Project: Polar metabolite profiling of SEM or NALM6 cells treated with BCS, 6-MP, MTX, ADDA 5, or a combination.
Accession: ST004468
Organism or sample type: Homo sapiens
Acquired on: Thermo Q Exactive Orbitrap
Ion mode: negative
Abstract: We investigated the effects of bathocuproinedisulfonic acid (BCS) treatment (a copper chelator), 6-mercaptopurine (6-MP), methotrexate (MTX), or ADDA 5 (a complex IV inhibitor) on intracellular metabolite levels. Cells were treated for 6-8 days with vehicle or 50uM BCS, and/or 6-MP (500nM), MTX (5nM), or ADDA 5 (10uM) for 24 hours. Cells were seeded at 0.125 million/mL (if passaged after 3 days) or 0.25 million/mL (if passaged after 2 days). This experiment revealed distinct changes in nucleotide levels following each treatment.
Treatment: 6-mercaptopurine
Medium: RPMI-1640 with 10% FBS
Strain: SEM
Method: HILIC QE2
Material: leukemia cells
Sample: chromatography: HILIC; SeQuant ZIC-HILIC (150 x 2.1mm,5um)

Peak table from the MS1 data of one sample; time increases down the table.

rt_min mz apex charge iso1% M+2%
3.71 177.998 2.4e5 - - -
3.71 322.989 2.4e5 - - -
3.71 155.990 2.2e5 - - -
3.71 102.028 2.1e5 - - -
3.71 155.015 2.0e5 - - -
3.71 269.050 1.6e5 - - -
3.71 258.061 1.6e5 - - -
3.73 339.961 2.1e6 - - -
3.74 73.029 1.9e6 - - -
3.74 322.980 1.5e6 - - -
3.74 136.995 7.2e5 - - -
3.74 339.084 6.6e5 - - -
3.74 844.896 5.6e5 - - -
3.74 108.977 5.2e5 - - -
3.74 427.171 5.1e5 - - -
3.74 228.052 4.3e5 - - -
3.74 426.712 3.5e5 - - -
3.74 257.876 3.4e5 - - -
3.74 766.543 3.1e5 - - -
3.74 83.991 3.1e5 - - -
3.74 233.977 2.5e5 - - -
3.74 306.848 1.5e5 - - -
3.76 130.024 1.8e6 - - -
3.76 94.996 1.1e6 - - -
3.76 83.014 8.3e5 - - -
3.76 115.005 4.7e5 - - -
3.76 109.985 4.7e5 - - -
3.76 295.964 3.5e5 - - -
3.76 394.765 2.9e5 - - -
3.76 186.966 2.7e5 - - -
3.76 277.983 2.5e5 - - -
3.76 229.036 2.1e5 - - -
3.76 372.958 2.0e5 - - -
3.76 626.953 1.9e5 - - -
3.78 153.008 1.4e6 - - -
3.78 200.957 1.1e6 - - -
3.78 258.090 1.1e6 - - -
3.78 231.955 5.1e5 - - -
3.78 279.099 2.7e5 - - -
3.78 123.992 2.6e5 - - -
3.78 323.983 2.5e5 - - -
3.81 394.762 1.1e6 - - -
3.81 155.964 1.0e6 - - -
3.81 80.980 6.4e5 - - -
3.81 167.960 6.2e5 - - -
3.81 394.923 5.6e5 - - -
3.81 105.021 4.9e5 - - -
3.81 825.914 4.0e5 - - -
3.81 308.960 3.6e5 - - -
3.81 176.019 3.6e5 - - -
3.83 185.961 1.3e6 - - -
3.83 106.997 1.3e6 - - -
3.83 257.876 1.2e6 - - -
3.83 430.929 1.1e6 - - -
3.83 156.967 1.0e6 - - -
3.83 427.172 6.9e5 - - -
3.83 380.056 4.8e5 - - -
3.83 260.089 2.7e5 - - -
3.85 641.945 1.8e5 - - -
3.86 395.015 6.4e5 - - -
3.86 111.988 5.0e5 - - -
3.88 261.221 2.4e5 - - -
3.88 395.170 1.6e6 - - -
3.88 153.990 1.3e6 - - -
3.88 113.962 8.3e5 - - -
3.88 255.063 7.0e5 - - -
3.91 139.965 1.2e6 - - -
3.91 168.967 8.8e5 - - -
3.91 257.940 7.3e5 - - -
3.91 426.699 4.8e5 - - -
3.91 81.976 3.9e5 - - -
3.92 586.993 3.6e5 - - -
3.93 127.973 2.0e6 - - -
3.93 138.991 1.3e6 - - -
3.93 198.015 7.4e5 - - -
3.93 335.947 6.2e5 - - -
3.93 258.027 6.0e5 - - -
3.93 281.078 5.4e5 - - -
3.93 229.999 5.0e5 - - -
3.95 141.021 9.4e5 - - -
3.95 108.004 8.8e5 - - -
3.95 87.996 6.4e5 - - -
3.95 263.972 6.2e5 - - -
3.98 261.974 1.6e6 - - -
3.98 259.971 1.4e6 - - -
3.98 92.014 1.2e6 - - -
3.98 173.008 1.0e6 - - -
4.00 176.019 8.0e5 - - -
4.00 275.013 7.3e5 - - -
4.03 230.947 1.1e6 - - -
4.03 594.979 7.2e5 - - -
4.03 198.987 6.9e5 - - -
4.03 231.995 5.9e5 - - -
4.05 154.998 2.0e6 - - -
4.05 153.989 1.9e6 - - -
4.05 257.951 1.5e6 - - -
4.05 306.962 1.3e6 - - -
4.05 233.978 1.3e6 - - -
4.05 258.016 1.1e6 - - -
4.05 306.845 9.3e5 - - -
4.05 242.005 8.3e5 - - -
4.05 244.007 6.4e5 - - -
4.07 230.996 1.2e6 - - -
4.07 147.016 1.0e6 - - -
4.07 189.980 1.0e6 - - -
4.07 291.950 9.6e5 - - -
4.07 395.046 7.1e5 - - -
4.07 308.961 7.0e5 - - -
4.10 140.991 1.0e6 - - -
4.10 286.972 7.5e5 - - -
4.10 367.971 5.2e5 - - -
4.12 153.008 1.4e6 - - -
4.12 87.996 1.1e6 - - -
4.12 205.983 1.1e6 - - -
4.12 416.948 1.0e6 - - -
4.15 153.989 1.7e6 - - -
4.15 395.023 1.1e6 - - -
4.15 202.996 1.1e6 - - -
4.17 246.969 8.8e5 - - -
4.19 198.015 1.7e6 - - -
4.19 189.980 1.6e6 - - -
4.22 233.977 1.4e6 - - -
4.22 824.912 1.2e6 - - -
4.24 108.005 2.0e6 - - -
4.24 175.977 1.2e6 - - -
4.24 244.007 1.2e6 - - -
4.24 274.000 1.1e6 - - -
4.24 259.867 1.1e6 - - -
4.27 153.989 1.9e6 - - -
4.27 200.984 1.8e6 - - -
4.27 394.924 1.8e6 - - -
4.27 260.094 1.1e6 - - -
4.27 288.974 7.2e5 - - -
4.29 395.015 1.4e6 - - -
4.29 306.843 1.8e6 - - -
4.29 289.983 1.1e6 - - -
4.29 259.960 1.0e6 - - -
4.31 258.028 1.5e6 - - -
4.31 309.993 1.1e6 - - -
4.31 394.885 1.1e6 - - -
4.31 153.008 8.8e5 - - -
4.34 261.990 2.2e6 - - -
4.34 207.983 2.1e6 - - -
4.36 258.020 1.5e6 - - -
4.36 259.963 1.7e6 - - -
4.36 275.012 1.3e6 - - -
4.36 259.872 1.2e6 - - -
4.38 394.916 1.4e6 - - -
4.39 176.985 2.2e6 - - -
4.39 246.969 9.0e5 - - -
4.39 88.106 8.9e5 - - -
4.41 340.953 2.1e6 - - -
4.41 812.922 1.9e6 - - -
4.41 217.983 1.4e6 - - -
4.41 154.049 1.3e6 - - -
4.43 307.126 2.2e6 - - -
4.43 259.094 1.2e6 - - -
4.43 140.052 1.6e6 - - -
4.43 259.966 1.4e6 - - -
4.45 261.220 9.4e5 - - -
4.46 259.095 1.7e6 - - -
4.48 306.843 1.7e6 - - -
4.48 230.996 1.7e6 - - -
4.51 139.031 2.1e6 - - -
4.51 233.977 1.6e6 - - -
4.51 246.970 1.4e6 - - -
4.53 307.130 2.0e6 - - -
4.53 155.977 2.1e6 - - -
4.53 259.868 1.2e6 - - -
4.56 259.966 1.9e6 - - -
4.56 140.992 1.6e6 - - -
4.56 78.906 1.6e6 - - -
4.56 307.009 1.3e6 - - -
4.56 260.095 1.3e6 - - -
4.58 147.016 2.1e6 - - -
4.58 309.993 1.6e6 - - -
4.58 88.107 1.4e6 - - -
4.58 259.866 1.1e6 - - -
4.60 262.978 6.5e5 - - -
4.60 175.977 1.7e6 - - -
4.60 259.096 1.6e6 - - -
4.62 275.012 9.7e5 - - -
4.63 201.997 1.6e6 - - -
4.65 260.001 1.1e6 - - -
4.68 178.988 1.4e6 - - -
4.70 395.022 1.6e6 - - -
4.72 227.011 1.5e6 - - -
4.72 395.760 9.9e5 - - -
4.75 156.002 2.2e6 - - -
4.75 394.923 1.9e6 - - -
4.75 202.014 1.8e6 - - -
4.75 153.989 1.6e6 - - -
4.75 259.963 1.5e6 - - -
4.77 260.093 1.3e6 - - -
4.77 198.015 2.1e6 - - -
4.77 138.944 2.1e6 - - -
4.77 233.977 2.0e6 - - -
4.77 246.970 1.3e6 - - -
4.77 293.968 1.1e6 - - -
4.80 258.874 1.5e6 - - -
4.80 275.013 1.1e6 - - -
4.82 88.106 1.9e6 - - -
4.82 217.983 1.4e6 - - -
4.82 310.986 1.2e6 - - -
4.82 289.983 1.2e6 - - -
4.84 258.012 1.6e6 - - -
4.84 294.960 1.2e6 - - -
4.86 258.024 1.8e6 - - -
4.86 394.924 1.8e6 - - -
4.87 227.011 1.4e6 - - -
4.89 273.984 5.6e5 - - -
4.89 257.943 1.6e6 - - -
4.89 202.996 1.4e6 - - -
4.89 173.027 1.3e6 - - -
4.92 310.986 1.1e6 - - -
4.94 258.186 6.7e5 - - -
4.94 259.964 1.9e6 - - -
4.94 288.975 1.4e6 - - -
4.97 309.993 1.8e6 - - -
4.97 259.871 1.6e6 - - -
4.97 302.014 1.5e6 - - -
4.97 244.007 1.4e6 - - -
4.98 394.916 1.5e6 - - -
4.99 139.031 2.0e6 - - -
4.99 286.972 9.9e5 - - -
5.01 202.014 1.7e6 - - -
5.01 275.013 1.5e6 - - -
5.03 259.095 1.6e6 - - -
5.03 379.979 5.9e5 - - -
5.04 138.944 1.9e6 - - -
5.04 230.996 1.7e6 - - -
5.06 260.093 1.7e6 - - -
5.06 263.992 1.4e6 - - -
5.06 246.969 1.3e6 - - -
5.08 261.221 9.8e5 - - -
5.11 352.981 2.0e6 - - -
5.11 258.873 1.9e6 - - -
5.11 305.978 1.9e6 - - -
5.13 82.996 2.0e6 - - -
5.13 394.886 1.9e6 - - -
5.13 309.993 1.7e6 - - -
5.13 122.988 1.6e6 - - -
5.13 286.972 1.2e6 - - -
5.16 321.985 1.1e6 - - -
5.18 198.015 2.2e6 - - -
5.18 257.954 2.1e6 - - -
5.18 259.966 1.8e6 - - -
5.20 258.185 5.9e5 - - -
5.21 258.871 1.4e6 - - -
5.23 258.020 2.0e6 - - -
5.25 288.975 2.1e6 - - -
5.25 262.977 2.0e6 - - -
5.25 230.080 1.3e6 - - -
5.28 321.985 1.7e6 - - -
5.28 261.990 1.6e6 - - -
5.28 258.028 1.4e6 - - -
5.30 258.024 1.8e6 - - -
5.30 289.983 1.6e6 - - -
5.33 396.175 1.5e6 - - -
5.35 147.031 1.9e6 - - -
5.35 309.993 1.9e6 - - -
5.35 262.982 1.7e6 - - -
5.37 260.094 1.6e6 - - -
5.38 176.019 1.8e6 - - -
5.38 153.947 1.7e6 - - -
5.39 395.756 1.0e6 - - -
5.40 140.052 1.9e6 - - -
5.42 258.028 1.9e6 - - -
5.44 258.185 7.0e5 - - -
5.45 263.992 1.5e6 - - -
5.47 307.009 1.6e6 - - -
5.47 286.972 1.5e6 - - -
5.47 306.848 1.1e6 - - -
5.49 261.221 9.3e5 - - -
5.50 154.048 1.7e6 - - -
5.50 82.996 1.6e6 - - -
5.50 259.963 1.5e6 - - -
5.52 259.966 1.6e6 - - -
5.52 263.972 1.4e6 - - -
5.54 309.993 2.2e6 - - -
5.54 288.974 1.2e6 - - -
5.57 229.999 2.0e6 - - -
5.62 288.974 1.8e6 - - -
5.64 263.992 8.9e5 - - -
5.66 138.943 2.1e6 - - -
5.66 257.939 2.0e6 - - -
5.66 184.962 1.6e6 - - -
5.71 164.019 2.1e6 - - -
5.71 176.019 1.8e6 - - -
5.71 310.986 1.3e6 - - -
5.71 230.078 1.1e6 - - -
5.74 205.983 2.0e6 - - -
5.74 321.985 1.9e6 - - -
5.74 244.007 1.8e6 - - -
5.74 257.935 1.6e6 - - -
5.74 259.963 1.4e6 - - -
5.76 395.015 2.0e6 - - -
5.76 78.906 1.7e6 - - -
5.76 233.977 1.4e6 - - -
5.76 289.983 1.2e6 - - -
5.78 381.981 1.5e6 - - -
5.79 306.839 2.1e6 - - -
5.79 140.992 2.1e6 - - -
5.81 242.005 2.1e6 - - -
5.81 154.048 1.5e6 - - -
5.83 139.031 2.0e6 - - -
5.83 247.977 2.0e6 - - -
5.83 241.974 1.7e6 - - -
5.83 259.966 1.3e6 - - -
5.83 138.944 1.2e6 - - -
5.85 261.221 6.8e5 - - -
5.86 213.980 1.4e6 - - -
5.86 321.985 1.1e6 - - -
5.88 229.975 1.5e6 - - -
5.88 205.983 1.5e6 - - -
5.88 339.084 8.4e5 - - -
5.91 273.987 8.9e5 - - -
5.92 274.000 1.7e6 - - -
5.92 382.966 1.2e6 - - -
5.93 183.989 1.1e6 - - -
5.95 139.999 1.2e6 - - -
5.95 80.965 1.2e6 - - -
5.95 378.970 6.6e5 - - -
5.97 593.982 6.7e5 - - -
5.97 260.091 3.5e5 - - -
5.98 123.016 2.1e6 - - -
5.98 94.981 1.7e6 - - -
5.98 226.009 1.2e6 - - -
5.98 126.987 1.1e6 - - -
5.98 587.996 9.4e5 - - -
5.98 165.998 8.0e5 - - -
5.98 246.006 7.5e5 - - -
5.98 157.125 6.2e5 - - -
5.98 259.046 5.1e5 - - -
5.98 458.903 3.4e5 - - -
6.00 395.180 1.3e6 - - -
6.00 89.024 2.1e6 - - -
6.00 212.076 1.4e6 - - -
6.00 286.920 6.3e5 - - -
6.00 310.986 4.5e5 - - -
6.00 352.015 4.5e5 - - -
6.00 288.974 4.0e5 - - -
6.00 259.096 3.4e5 - - -
6.02 369.002 3.7e5 - - -
6.03 139.007 1.8e6 - - -
6.03 183.000 1.7e6 - - -
6.03 257.959 1.6e6 - - -
6.03 379.978 1.5e6 - - -
6.03 394.923 1.3e6 - - -
6.03 94.996 1.2e6 - - -
6.03 258.088 1.2e6 - - -
6.03 306.842 7.0e5 - - -
6.03 776.962 6.4e5 - - -
6.03 294.993 5.5e5 - - -
6.03 307.125 4.1e5 - - -
6.03 350.992 3.7e5 - - -
6.03 339.084 3.4e5 - - -
6.05 261.974 8.5e5 - - -
6.05 87.996 5.6e5 - - -
6.05 258.999 5.4e5 - - -
6.05 199.023 5.2e5 - - -
6.05 258.004 4.9e5 - - -
6.05 242.177 4.5e5 - - -
6.07 395.168 1.3e6 - - -
6.08 182.996 1.8e6 - - -
6.08 106.997 1.4e6 - - -
6.08 170.021 5.8e5 - - -
6.08 155.977 4.3e5 - - -
6.08 364.062 4.2e5 - - -
6.08 372.958 3.8e5 - - -
6.08 293.176 3.6e5 - - -
6.08 395.758 3.5e5 - - -
6.08 98.025 3.2e5 - - -
6.08 88.106 3.1e5 - - -
6.09 395.941 5.0e5 - - -
6.10 153.994 1.5e6 - - -
6.10 145.016 1.3e6 - - -
6.10 416.947 8.6e5 - - -
6.10 813.925 8.2e5 - - -
6.10 154.005 5.5e5 - - -
6.10 167.989 4.5e5 - - -
6.10 406.992 3.5e5 - - -
6.10 241.021 3.4e5 - - -
6.10 321.985 3.1e5 - - -
6.10 241.974 2.8e5 - - -
6.12 396.174 2.8e5 - - -
6.12 88.107 3.4e5 - - -
6.14 394.916 4.6e5 - - -
6.15 229.083 4.4e5 - - -
6.15 228.019 2.7e5 - - -
6.15 596.975 2.5e5 - - -
6.15 284.268 2.0e5 - - -
6.17 288.917 2.4e5 - - -
6.17 395.179 1.1e6 - - -
6.17 258.094 7.1e5 - - -
6.17 373.022 6.3e5 - - -
6.17 184.962 4.5e5 - - -
6.17 87.996 4.1e5 - - -
6.20 255.233 1.2e6 - - -
6.20 258.091 8.5e5 - - -
